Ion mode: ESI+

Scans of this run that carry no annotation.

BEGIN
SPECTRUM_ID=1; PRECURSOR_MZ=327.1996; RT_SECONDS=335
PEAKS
[81.0766,12] | [85.1034,9] | [91.0561,31] | [100.0192,8] | [105.0685,8] |
[121.1004,8] | [159.0100,17] | [161.1031,10] | [171.0116,15] | [181.1562,10] |
[183.0688,10] | [185.1084,9] | [197.0732,9] | [199.0406,10] | [225.1038,9] |
[229.1982,8] | [249.2144,12] | [280.2342,11] | [283.1512,9] | [289.1729,10] |
[308.1979,8] | [327.2000,100]
END

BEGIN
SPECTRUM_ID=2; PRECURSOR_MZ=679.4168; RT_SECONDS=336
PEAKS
[89.0576,4] | [91.0569,3] | [125.0982,3] | [131.0707,3] | [133.0870,6] |
[147.1082,3] | [153.0998,3] | [173.1196,3] | [177.1129,5] | [184.0716,5] |
[291.1515,3] | [449.2893,4] | [471.3127,3] | [491.3117,9] | [492.3182,5] |
[617.3629,3] | [658.4280,4] | [659.3682,3] | [663.3741,4] | [677.3550,13] |
[677.4381,9] | [679.4167,100]
END

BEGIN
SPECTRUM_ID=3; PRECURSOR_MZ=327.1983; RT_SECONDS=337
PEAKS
[85.0622,6] | [91.0553,7] | [105.0676,7] | [129.0550,6] | [139.1123,9] |
[144.0912,8] | [157.1000,7] | [159.0109,12] | [161.1315,7] | [171.1116,10] |
[185.0241,8] | [189.1662,9] | [199.0417,18] | [209.0490,6] | [219.1658,6] |
[220.1798,14] | [223.1231,6] | [227.1407,7] | [293.1674,8] | [293.2172,10] |
[306.1489,9] | [327.1955,100]
END

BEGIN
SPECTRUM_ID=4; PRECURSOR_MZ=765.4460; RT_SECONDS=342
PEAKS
[89.0592,10] | [133.0965,9] | [164.1146,7] | [168.1454,9] | [177.1304,11] |
[204.1337,7] | [213.1185,8] | [227.1342,15] | [227.2008,21] | [319.1905,11] |
[575.3235,8] | [577.3342,19] | [587.3409,8] | [611.2858,7] | [729.4310,9] |
[755.4400,7] | [761.4581,8] | [762.4666,12] | [762.9467,11] | [763.4225,24] |
[763.4634,22] | [765.4360,100]
END

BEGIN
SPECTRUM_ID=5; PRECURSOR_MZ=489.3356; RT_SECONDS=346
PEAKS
[99.0791,3] | [123.1119,3] | [133.0830,3] | [161.1328,5] | [199.1017,3] |
[201.1636,3] | [240.9833,3] | [245.1900,3] | [299.2207,4] | [309.1891,3] |
[365.1485,8] | [383.1631,4] | [384.1662,3] | [401.1643,10] | [402.1837,5] |
[419.1830,3] | [424.1849,6] | [469.2832,3] | [469.3335,3] | [478.7652,3] |
[487.3428,7] | [489.3388,100]
END

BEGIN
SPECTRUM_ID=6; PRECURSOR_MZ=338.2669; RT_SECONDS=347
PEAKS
[85.0918,8] | [95.0834,10] | [99.0799,8] | [113.0688,9] | [117.0742,9] |
[159.1176,8] | [167.0547,8] | [199.0875,8] | [211.1447,10] | [221.1291,9] |
[244.1386,8] | [257.1590,9] | [260.1202,8] | [273.1709,9] | [275.2443,8] |
[280.2543,10] | [300.2002,11] | [319.2712,9] | [320.1434,14] | [328.1956,8] |
[336.6835,12] | [338.2697,100]
END

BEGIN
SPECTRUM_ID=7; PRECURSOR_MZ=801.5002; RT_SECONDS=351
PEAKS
[87.0416,4] | [133.0840,7] | [177.1060,3] | [189.1154,4] | [191.1256,3] |
[197.1088,4] | [227.1261,9] | [233.1916,5] | [307.2733,3] | [325.3225,26] |
[326.3253,12] | [360.2308,5] | [397.1751,5] | [527.2482,3] | [707.4909,6] |
[797.4507,4] | [797.5020,5] | [797.5475,6] | [798.4920,9] | [799.4760,4] |
[799.5260,5] | [801.4971,100]
END

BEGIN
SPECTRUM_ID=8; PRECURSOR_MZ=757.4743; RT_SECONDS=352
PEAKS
[119.0889,6] | [125.0896,6] | [145.1030,8] | [151.1108,6] | [161.0953,6] |
[169.0859,5] | [227.1277,16] | [325.3189,19] | [327.3300,5] | [349.2342,7] |
[375.2457,8] | [415.2286,9] | [549.9807,6] | [577.3461,7] | [663.4604,8] |
[699.8557,6] | [753.4562,8] | [753.9398,10] | [754.4601,19] | [755.3918,12] |
[755.4573,12] | [757.4731,100]
END

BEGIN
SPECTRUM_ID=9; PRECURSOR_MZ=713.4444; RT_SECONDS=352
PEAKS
[89.0607,10] | [133.0864,5] | [151.1147,5] | [155.1058,5] | [178.1106,4] |
[221.1396,5] | [227.1283,9] | [234.1927,5] | [275.1971,6] | [325.3166,5] |
[493.3051,5] | [541.7767,5] | [619.4327,7] | [679.4355,5] | [693.4492,8] |
[709.9360,9] | [710.4183,14] | [710.4929,5] | [710.9420,8] | [711.4191,20] |
[711.9082,5] | [713.4417,100]
END

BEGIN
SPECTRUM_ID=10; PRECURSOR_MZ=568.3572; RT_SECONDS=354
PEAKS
[89.0588,14] | [133.0862,28] | [146.0961,4] | [177.1124,14] | [221.1443,7] |
[263.2453,3] | [265.1646,4] | [276.1538,6] | [307.2626,61] | [308.2662,17] |
[311.1413,4] | [363.2421,4] | [548.3561,14] | [548.8603,4] | [565.3024,14] |
[565.3476,29] | [565.8608,6] | [566.2982,12] | [566.3447,5] | [566.3835,5] |
[566.4158,5] | [568.3508,100]
END

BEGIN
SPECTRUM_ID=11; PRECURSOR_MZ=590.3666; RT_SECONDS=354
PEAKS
[83.0892,13] | [89.0602,16] | [113.0585,8] | [133.0873,11] | [155.1021,5] |
[161.1368,6] | [177.1070,5] | [183.1006,6] | [188.1025,11] | [199.1314,7] |
[221.1431,6] | [231.1665,5] | [307.2642,66] | [308.2652,14] | [309.2709,6] |
[317.2080,9] | [570.3636,10] | [570.8702,6] | [587.3629,26] | [587.8616,10] |
[588.3988,15] | [590.3667,100]
END

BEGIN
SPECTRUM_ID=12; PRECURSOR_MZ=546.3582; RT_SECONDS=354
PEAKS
[81.0706,9] | [89.0588,29] | [95.0849,7] | [97.1045,7] | [109.1035,6] |
[113.0601,7] | [124.0780,10] | [133.0869,23] | [177.1144,26] | [221.1390,11] |
[227.1260,10] | [263.2385,7] | [307.2629,100] | [308.2663,28] | [357.2268,12] |
[397.2217,7] | [481.2669,7] | [526.3409,12] | [527.3145,6] | [543.3246,21] |
[543.8299,14] | [544.3456,11]
END

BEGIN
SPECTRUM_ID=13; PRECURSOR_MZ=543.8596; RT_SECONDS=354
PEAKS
[85.0991,7] | [89.0595,19] | [97.1045,8] | [111.1181,7] | [133.0868,32] |
[145.1065,7] | [155.0982,7] | [166.0951,9] | [171.1058,9] | [177.1140,28] |
[189.1105,7] | [221.1341,9] | [227.1282,33] | [263.2341,16] | [307.2635,100] |
[308.2700,22] | [357.2238,27] | [397.2215,12] | [525.3267,7] | [527.3229,16] |
[541.3149,7] | [541.3812,8]
END

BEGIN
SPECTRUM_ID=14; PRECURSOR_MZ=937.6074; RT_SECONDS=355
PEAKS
[133.0865,1] | [307.2648,4] | [308.2638,3] | [325.2790,1] | [325.3230,3] |
[326.3290,1] | [352.2932,1] | [639.3670,1] | [823.5067,1] | [933.6512,7] |
[934.6638,3] | [935.5241,1] | [935.6603,1] | [937.6064,100]
END

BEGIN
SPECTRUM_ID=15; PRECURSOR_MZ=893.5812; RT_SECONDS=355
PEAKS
[89.0609,1] | [307.2625,3] | [308.2686,3] | [325.3194,1] | [326.3268,1] |
[595.3246,1] | [779.4774,2] | [780.4783,1] | [854.6002,1] | [889.6266,5] |
[890.5330,1] | [890.6362,2] | [891.5720,1] | [891.6258,1] | [893.5806,100]
END

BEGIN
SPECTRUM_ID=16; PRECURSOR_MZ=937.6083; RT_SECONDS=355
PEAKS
[133.0855,2] | [134.0883,1] | [307.2654,4] | [308.2675,3] | [325.3173,1] |
[639.3595,1] | [823.4977,1] | [824.5154,1] | [898.5903,1] | [933.6539,6] |
[934.5748,1] | [934.6547,4] | [935.6628,1] | [937.6072,100]
END

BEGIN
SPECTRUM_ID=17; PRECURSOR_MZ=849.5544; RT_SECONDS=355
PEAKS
[89.0604,1] | [133.0847,1] | [135.0770,1] | [177.1102,1] | [307.2617,2] |
[308.2630,2] | [325.3202,2] | [326.3248,1] | [551.2979,1] | [735.4416,2] |
[736.4526,1] | [737.4617,1] | [810.5608,1] | [845.5190,1] | [845.5950,3] |
[846.5990,2] | [849.5551,100]
END

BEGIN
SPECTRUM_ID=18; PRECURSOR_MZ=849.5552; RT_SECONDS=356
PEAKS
[89.0604,1] | [307.2693,2] | [308.2647,1] | [325.3259,1] | [326.3219,1] |
[551.3026,1] | [666.9204,1] | [735.4437,1] | [845.6049,6] | [846.5300,1] |
[846.6010,3] | [847.5034,1] | [847.6148,1] | [849.5551,100]
END

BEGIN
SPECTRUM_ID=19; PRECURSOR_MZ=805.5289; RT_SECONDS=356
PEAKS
[89.0585,1] | [133.1008,1] | [184.0732,1] | [307.2648,1] | [308.2677,2] |
[309.2686,1] | [325.3234,1] | [379.1727,1] | [419.1706,1] | [507.2763,1] |
[691.4270,2] | [692.4193,1] | [693.4373,1] | [801.4918,1] | [801.5765,3] |
[802.4405,1] | [802.5131,1] | [802.5720,1] | [803.4576,1] | [803.5692,1] |
[805.5267,100]
END

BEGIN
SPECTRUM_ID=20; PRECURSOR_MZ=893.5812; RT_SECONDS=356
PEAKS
[133.0860,1] | [307.2629,2] | [308.2557,1] | [309.2674,1] | [325.3175,2] |
[326.3262,1] | [555.2728,1] | [556.3005,1] | [595.3267,2] | [711.4324,1] |
[779.4700,2] | [780.4886,1] | [781.4951,1] | [854.6039,1] | [873.5448,1] |
[889.5268,1] | [889.5768,1] | [889.6295,4] | [890.6326,4] | [891.5405,1] |
[891.6316,1] | [893.5803,100]
END

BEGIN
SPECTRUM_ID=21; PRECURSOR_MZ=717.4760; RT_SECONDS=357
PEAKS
[85.1027,2] | [133.0847,4] | [184.0764,1] | [254.1425,2] | [307.2592,2] |
[308.2662,3] | [325.3181,2] | [351.1848,3] | [363.2097,2] | [419.2281,2] |
[455.3460,1] | [533.3301,2] | [534.3337,2] | [603.3663,1] | [619.4824,1] |
[713.5336,2] | [714.4407,2] | [714.5209,2] | [715.3411,1] | [715.4003,1] |
[715.4427,3] | [717.4752,100]
END

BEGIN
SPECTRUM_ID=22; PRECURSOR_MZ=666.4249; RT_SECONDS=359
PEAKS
[85.1022,7] | [89.0602,17] | [99.1157,3] | [133.0870,21] | [155.0999,7] |
[177.1110,15] | [199.1266,3] | [210.1169,4] | [221.1414,6] | [232.1290,3] |
[243.1512,4] | [254.1392,4] | [287.1755,3] | [307.2591,4] | [309.1861,5] |
[582.3461,6] | [655.4180,8] | [655.9297,5] | [663.4072,20] | [663.9355,40] |
[664.4382,35] | [666.4153,100]
END

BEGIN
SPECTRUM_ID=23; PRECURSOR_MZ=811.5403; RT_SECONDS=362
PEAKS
[89.0591,1] | [133.0873,1] | [184.0771,1] | [213.1123,1] | [227.2000,1] |
[228.2028,1] | [231.1222,1] | [313.2742,1] | [333.1736,1] | [337.1837,1] |
[341.2284,1] | [359.1868,1] | [469.3525,1] | [629.4006,1] | [807.4964,2] |
[807.5897,3] | [808.4725,2] | [808.5963,2] | [809.4317,2] | [809.5219,2] |
[809.5911,1] | [811.5394,100]
END

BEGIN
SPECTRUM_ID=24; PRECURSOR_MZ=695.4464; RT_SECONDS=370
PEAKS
[85.1020,3] | [89.0593,10] | [117.0911,3] | [133.0854,17] | [155.1007,3] |
[177.1134,11] | [199.1255,3] | [221.1388,6] | [243.1522,3] | [254.1426,2] |
[265.1653,6] | [287.1770,2] | [309.1910,2] | [593.3505,2] | [662.4409,3] |
[684.4470,5] | [684.9482,5] | [685.4443,2] | [692.4269,6] | [692.9583,44] |
[693.4715,92] | [695.4370,100]
END

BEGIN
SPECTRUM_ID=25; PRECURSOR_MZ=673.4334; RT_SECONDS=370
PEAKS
[85.1021,2] | [89.0600,13] | [102.0690,2] | [113.1339,2] | [117.0900,3] |
[133.0851,13] | [155.0975,3] | [177.1128,14] | [199.1283,6] | [221.1382,5] |
[243.1541,3] | [265.1674,2] | [315.2874,2] | [345.2419,2] | [640.4218,2] |
[662.4301,4] | [662.9406,2] | [663.4388,3] | [670.4235,4] | [670.9442,24] |
[671.4463,23] | [673.4237,100]
END

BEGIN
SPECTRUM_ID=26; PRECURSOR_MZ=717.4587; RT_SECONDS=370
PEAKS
[85.1022,4] | [89.0611,6] | [99.1168,2] | [102.0693,2] | [133.0860,22] |
[146.0921,2] | [177.1113,9] | [199.1263,3] | [221.1416,7] | [243.1512,2] |
[254.1381,3] | [265.1719,2] | [309.1850,2] | [684.4505,4] | [684.9491,2] |
[685.4428,2] | [706.4651,6] | [706.9556,3] | [714.4417,7] | [714.9713,53] |
[715.4725,40] | [717.4496,100]
END

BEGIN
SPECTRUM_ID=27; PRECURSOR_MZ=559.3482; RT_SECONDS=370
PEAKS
[85.1026,14] | [89.0593,46] | [125.0949,13] | [133.0852,54] | [144.0746,13] |
[171.1008,24] | [177.1131,36] | [189.1121,16] | [221.1433,18] | [227.1271,100] |
[371.2451,97] | [372.2453,24] | [397.2229,67] | [398.2269,14] | [415.2320,65] |
[541.3317,54] | [556.3542,30] | [556.4408,15] | [556.8500,23] | [557.3376,37] |
[557.6744,26] | [559.3412,61]
END

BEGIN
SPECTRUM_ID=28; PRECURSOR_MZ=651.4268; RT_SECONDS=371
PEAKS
[85.1002,3] | [87.0454,3] | [89.0593,23] | [102.0690,5] | [124.0790,4] |
[125.1339,3] | [133.0851,25] | [155.1019,10] | [177.1113,17] | [199.1263,7] |
[221.1388,16] | [232.1316,3] | [243.1501,8] | [265.1635,6] | [287.1802,3] |
[301.2212,4] | [309.1915,3] | [640.4213,7] | [640.9230,6] | [648.4008,10] |
[648.9323,36] | [649.4456,100]
END

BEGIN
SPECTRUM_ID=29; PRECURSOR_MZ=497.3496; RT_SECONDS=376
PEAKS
[80.0549,8] | [85.1019,21] | [87.0432,12] | [89.0592,66] | [99.1184,14] |
[102.0683,17] | [124.0796,13] | [133.0853,100] | [155.1002,27] | [168.1086,8] |
[177.1128,62] | [184.0723,9] | [199.1235,21] | [221.1384,24] | [265.1669,8] |
[282.2792,12] | [395.2274,8] | [406.2518,8] | [486.3295,9] | [494.3130,29] |
[494.8123,30] | [495.3128,15]
END

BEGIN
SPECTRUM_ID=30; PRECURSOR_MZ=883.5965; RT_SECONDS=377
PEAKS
[862.6153,1] | [879.6417,3] | [880.6466,2] | [881.5812,2] | [883.5967,100]
END

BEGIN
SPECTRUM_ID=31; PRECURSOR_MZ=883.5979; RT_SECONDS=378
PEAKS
[133.0865,1] | [879.6414,4] | [880.6510,2] | [881.5839,1] | [881.6309,1] |
[883.5967,100]
END

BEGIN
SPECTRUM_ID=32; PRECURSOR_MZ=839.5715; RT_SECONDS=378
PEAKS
[133.0851,1] | [835.6262,2] | [836.6249,1] | [837.5519,3] | [839.5701,100]
END

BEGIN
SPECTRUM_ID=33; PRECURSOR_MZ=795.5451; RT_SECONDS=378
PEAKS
[89.0600,1] | [133.0880,1] | [791.5889,2] | [792.6059,1] | [793.5291,4] |
[795.5443,100]
END

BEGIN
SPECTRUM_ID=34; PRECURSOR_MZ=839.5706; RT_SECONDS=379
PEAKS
[133.0868,1] | [835.6165,4] | [836.6221,2] | [837.5519,2] | [837.6082,1] |
[839.5703,100]
END

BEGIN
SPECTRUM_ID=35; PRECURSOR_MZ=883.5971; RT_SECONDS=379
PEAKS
[862.6187,1] | [879.6471,4] | [880.6448,1] | [881.5741,1] | [881.6357,1] |
[883.5969,100]
END

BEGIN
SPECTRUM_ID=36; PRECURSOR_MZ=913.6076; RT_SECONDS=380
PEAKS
[89.0597,1] | [133.0865,1] | [909.6547,3] | [910.6617,1] | [913.6079,100]
END

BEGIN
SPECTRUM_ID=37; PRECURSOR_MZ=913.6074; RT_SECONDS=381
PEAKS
[89.0589,1] | [909.6512,3] | [910.6590,2] | [913.6071,100]
END

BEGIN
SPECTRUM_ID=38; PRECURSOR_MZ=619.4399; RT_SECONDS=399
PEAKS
[616.4910,1] | [619.4398,100]
END

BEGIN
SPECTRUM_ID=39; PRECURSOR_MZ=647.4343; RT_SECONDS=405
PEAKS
[133.0979,1] | [153.0114,1] | [177.1255,1] | [199.1244,1] | [213.1285,1] |
[255.1580,1] | [255.2360,2] | [256.2234,2] | [257.2428,1] | [270.3139,4] |
[283.2642,1] | [369.3102,1] | [419.2236,2] | [443.2560,1] | [643.1364,1] |
[643.9131,2] | [644.3854,1] | [644.4500,1] | [644.4906,2] | [645.3988,1] |
[645.4342,3] | [647.4335,100]
END

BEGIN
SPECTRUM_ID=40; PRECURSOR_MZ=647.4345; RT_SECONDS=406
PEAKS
[89.0586,3] | [125.0181,3] | [175.1480,3] | [177.1096,3] | [186.9829,2] |
[209.1293,3] | [270.3210,2] | [310.2021,4] | [326.7297,3] | [340.2162,3] |
[391.2950,3] | [417.2826,2] | [438.3267,3] | [439.3291,3] | [627.4638,2] |
[629.4004,3] | [633.4658,3] | [639.9130,2] | [644.4290,4] | [644.4927,3] |
[645.4349,5] | [647.4318,100]
END

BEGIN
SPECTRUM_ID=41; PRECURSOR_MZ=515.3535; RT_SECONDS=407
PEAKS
[89.0604,2] | [91.0538,1] | [133.0869,1] | [141.1632,1] | [159.1127,1] |
[182.2040,1] | [183.0793,1] | [184.0788,1] | [189.1281,1] | [232.1317,1] |
[257.2487,1] | [303.2169,1] | [328.2706,1] | [362.7401,1] | [364.1744,1] |
[371.7921,1] | [431.2540,1] | [512.4391,1] | [512.8242,1] | [513.3162,1] |
[513.3585,2] | [515.3560,100]
END

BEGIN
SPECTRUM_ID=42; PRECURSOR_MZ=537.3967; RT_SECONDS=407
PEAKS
[85.0996,5] | [89.0580,10] | [91.0524,3] | [113.0679,4] | [133.0872,6] |
[177.1120,8] | [221.1447,3] | [255.2310,100] | [256.2320,20] | [286.2056,2] |
[327.2080,3] | [363.1770,3] | [408.3508,2] | [503.3378,3] | [523.4111,3] |
[533.3980,3] | [534.3943,15] | [535.1483,3] | [535.3549,7] | [535.4186,3] |
[535.4591,3] | [537.3900,7]
END

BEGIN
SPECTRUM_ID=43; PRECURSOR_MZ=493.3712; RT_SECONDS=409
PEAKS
[85.0994,11] | [89.0594,7] | [113.1314,4] | [133.0850,13] | [141.1634,4] |
[150.1356,4] | [177.1113,7] | [199.2111,4] | [210.1232,4] | [227.2032,4] |
[255.2325,100] | [256.2340,20] | [283.1880,4] | [286.2151,6] | [291.2360,6] |
[347.1945,4] | [387.3043,4] | [489.3699,7] | [490.3690,25] | [490.4156,4] |
[491.2955,5] | [491.3738,11]
END

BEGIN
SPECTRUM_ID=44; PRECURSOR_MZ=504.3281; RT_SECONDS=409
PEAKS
[85.1019,6] | [89.0606,5] | [91.0524,6] | [111.1180,3] | [117.0948,7] |
[133.0846,4] | [173.1389,3] | [177.1136,3] | [191.0242,3] | [201.0442,3] |
[221.1424,3] | [227.2538,3] | [242.1545,3] | [268.1229,4] | [443.3160,3] |
[501.2927,9] | [501.3750,43] | [501.7915,11] | [502.2994,7] | [502.3853,18] |
[502.4371,5] | [504.3256,100]
END

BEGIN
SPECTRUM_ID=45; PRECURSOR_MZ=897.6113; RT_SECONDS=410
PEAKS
[149.0952,1] | [184.0709,1] | [209.0353,1] | [227.1248,1] | [436.3489,1] |
[437.3525,1] | [439.1991,1] | [482.3686,1] | [587.4340,1] | [615.4065,1] |
[826.3173,1] | [893.5667,1] | [893.6228,2] | [893.6613,2] | [894.5252,1] |
[894.5889,1] | [894.6548,1] | [895.4853,1] | [895.5500,1] | [895.6077,1] |
[895.6685,1] | [897.6115,100]
END

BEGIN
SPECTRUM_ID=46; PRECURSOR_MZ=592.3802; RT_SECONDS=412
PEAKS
[85.0999,2] | [89.0582,4] | [133.0852,4] | [143.0842,1] | [177.1126,3] |
[210.1193,1] | [221.1410,2] | [232.1322,2] | [254.1428,1] | [265.1707,1] |
[289.1626,1] | [294.2606,1] | [330.2332,1] | [330.7415,1] | [333.1878,1] |
[377.2191,1] | [581.3853,4] | [581.8923,3] | [589.4299,44] | [589.8932,8] |
[590.4095,16] | [592.3795,100]
END

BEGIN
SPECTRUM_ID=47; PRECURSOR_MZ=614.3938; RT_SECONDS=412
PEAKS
[85.0997,5] | [89.0607,7] | [127.1454,4] | [133.0870,11] | [166.0928,6] |
[177.1128,11] | [188.1000,8] | [232.1293,5] | [241.2519,4] | [257.2445,4] |
[285.2787,3] | [416.2577,3] | [581.3903,6] | [603.4022,5] | [603.8964,5] |
[604.4029,4] | [611.3956,8] | [611.4749,5] | [611.9168,12] | [612.4196,10] |
[612.8885,4] | [614.3923,100]
END

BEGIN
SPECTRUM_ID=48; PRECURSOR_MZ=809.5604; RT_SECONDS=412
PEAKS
[177.1276,1] | [184.0769,1] | [805.5399,1] | [805.6052,2] | [805.6655,1] |
[806.5441,1] | [806.6167,1] | [807.4515,1] | [807.5264,2] | [809.5602,100]
END

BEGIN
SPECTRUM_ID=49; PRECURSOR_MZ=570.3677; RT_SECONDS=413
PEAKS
[89.0597,6] | [124.0813,2] | [133.0849,4] | [134.0877,1] | [177.1135,5] |
[188.1042,2] | [221.1390,2] | [232.1310,1] | [254.1443,1] | [265.1650,1] |
[285.2775,1] | [308.2293,2] | [330.2374,1] | [330.7381,1] | [461.2704,3] |
[559.3726,4] | [559.8765,5] | [560.3764,1] | [567.3568,4] | [567.8838,6] |
[568.3866,7] | [570.3671,100]
END

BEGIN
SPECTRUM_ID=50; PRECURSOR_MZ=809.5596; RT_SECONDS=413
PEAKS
[184.0762,1] | [199.2113,1] | [805.5270,1] | [805.5938,1] | [806.5992,1] |
[807.4756,1] | [807.5352,1] | [809.5604,100]
END

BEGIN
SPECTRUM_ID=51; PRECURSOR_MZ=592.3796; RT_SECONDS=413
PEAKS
[89.0604,3] | [90.0633,2] | [133.0868,8] | [144.0774,2] | [166.0910,2] |
[168.1123,2] | [177.1150,3] | [333.1974,2] | [411.3612,8] | [412.3644,2] |
[483.7967,2] | [559.3723,2] | [559.8633,2] | [569.3284,2] | [581.3887,5] |
[581.8929,5] | [582.3873,3] | [589.4279,91] | [589.8989,10] | [590.4312,47] |
[590.5123,3] | [592.3792,100]
END

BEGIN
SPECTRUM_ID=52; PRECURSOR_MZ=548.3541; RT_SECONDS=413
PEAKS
[85.1019,1] | [89.0598,6] | [133.0853,4] | [144.0774,1] | [166.0916,2] |
[177.1117,3] | [188.1036,1] | [210.1192,2] | [221.1396,1] | [232.1322,3] |
[254.1456,1] | [276.1602,1] | [286.2115,1] | [439.2489,1] | [439.7618,1] |
[537.3622,5] | [537.8641,4] | [538.3680,1] | [545.4012,17] | [545.8757,5] |
[546.3967,9] | [548.3526,100]
END

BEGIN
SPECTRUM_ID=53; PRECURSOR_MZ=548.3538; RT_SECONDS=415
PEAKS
[87.0433,1] | [89.0592,4] | [133.0860,5] | [135.1168,1] | [144.0760,1] |
[177.1144,2] | [188.1036,1] | [210.1149,2] | [232.1272,2] | [254.1422,1] |
[276.1604,1] | [330.2404,2] | [352.2566,2] | [439.2562,1] | [439.7455,2] |
[515.3472,2] | [537.3619,6] | [537.8646,4] | [545.4023,29] | [545.8740,3] |
[546.4029,18] | [548.3533,100]
END

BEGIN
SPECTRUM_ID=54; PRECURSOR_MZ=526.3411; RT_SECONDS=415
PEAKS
[89.0592,4] | [133.0874,4] | [144.0758,3] | [166.0904,2] | [177.1110,2] |
[188.1058,3] | [210.1169,2] | [232.1288,2] | [254.1407,1] | [270.3189,1] |
[286.2115,1] | [417.2392,2] | [417.7475,1] | [509.3991,1] | [515.3452,2] |
[515.8465,2] | [516.3564,1] | [523.3273,4] | [523.8548,4] | [524.3724,2] |
[524.4432,2] | [526.3398,100]
END

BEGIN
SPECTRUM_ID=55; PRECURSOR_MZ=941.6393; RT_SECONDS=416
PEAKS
[937.6899,5] | [938.6918,1] | [939.6891,1] | [941.6384,100]
END

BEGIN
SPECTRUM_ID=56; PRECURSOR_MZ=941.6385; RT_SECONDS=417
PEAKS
[89.0590,1] | [133.0884,1] | [937.6836,4] | [938.6892,1] | [939.6865,1] |
[941.6385,100]
END

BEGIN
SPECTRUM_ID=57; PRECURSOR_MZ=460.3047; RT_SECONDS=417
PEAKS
[85.0994,1] | [89.0600,7] | [102.0677,2] | [124.0823,1] | [133.0866,9] |
[155.0986,3] | [166.0877,1] | [177.1132,7] | [188.1038,1] | [199.1260,2] |
[210.1134,1] | [221.1369,2] | [254.1418,1] | [265.1654,1] | [351.2037,2] |
[449.3089,2] | [449.8092,1] | [457.2894,4] | [457.3499,3] | [457.7953,5] |
[458.3223,1] | [460.3016,100]
END

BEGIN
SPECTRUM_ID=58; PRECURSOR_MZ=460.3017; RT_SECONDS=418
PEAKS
[89.0590,6] | [102.0678,1] | [124.0817,1] | [133.0866,5] | [155.1000,1] |
[166.0900,2] | [177.1122,4] | [188.1037,2] | [199.1260,1] | [210.1144,2] |
[232.1275,1] | [254.1409,1] | [276.1547,1] | [351.2006,3] | [377.2120,1] |
[449.3123,1] | [457.2910,3] | [457.3544,3] | [457.7952,6] | [458.2953,2] |
[458.3535,1] | [460.3004,100]
END

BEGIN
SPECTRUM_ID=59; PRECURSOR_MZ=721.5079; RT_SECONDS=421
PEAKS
[718.5584,1] | [721.5081,100]
END

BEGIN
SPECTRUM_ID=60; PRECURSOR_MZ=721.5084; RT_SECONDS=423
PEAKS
[718.5589,1] | [721.5076,100]
END

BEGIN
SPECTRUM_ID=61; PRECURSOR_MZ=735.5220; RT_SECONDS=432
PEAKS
[323.8376,1] | [369.2948,3] | [369.3285,1] | [370.3050,1] | [732.5706,1] |
[733.4519,2] | [735.5222,100]
END

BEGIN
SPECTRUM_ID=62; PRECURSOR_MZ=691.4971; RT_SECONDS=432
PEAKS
[688.4153,1] | [688.5573,1] | [689.1011,1] | [689.4520,1] | [691.4971,100]
END

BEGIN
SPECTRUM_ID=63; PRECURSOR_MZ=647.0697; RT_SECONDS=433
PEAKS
[83.0867,4] | [87.0447,3] | [89.0593,5] | [133.0846,15] | [144.0739,6] |
[166.0916,6] | [177.1096,6] | [188.1028,9] | [210.1154,3] | [232.1285,3] |
[323.8482,3] | [333.1884,4] | [344.2603,4] | [632.0532,3] | [639.4110,7] |
[639.7453,6] | [640.0782,5] | [644.4426,5] | [644.7195,5] | [645.0787,19] |
[645.4176,22] | [647.0696,100]
END
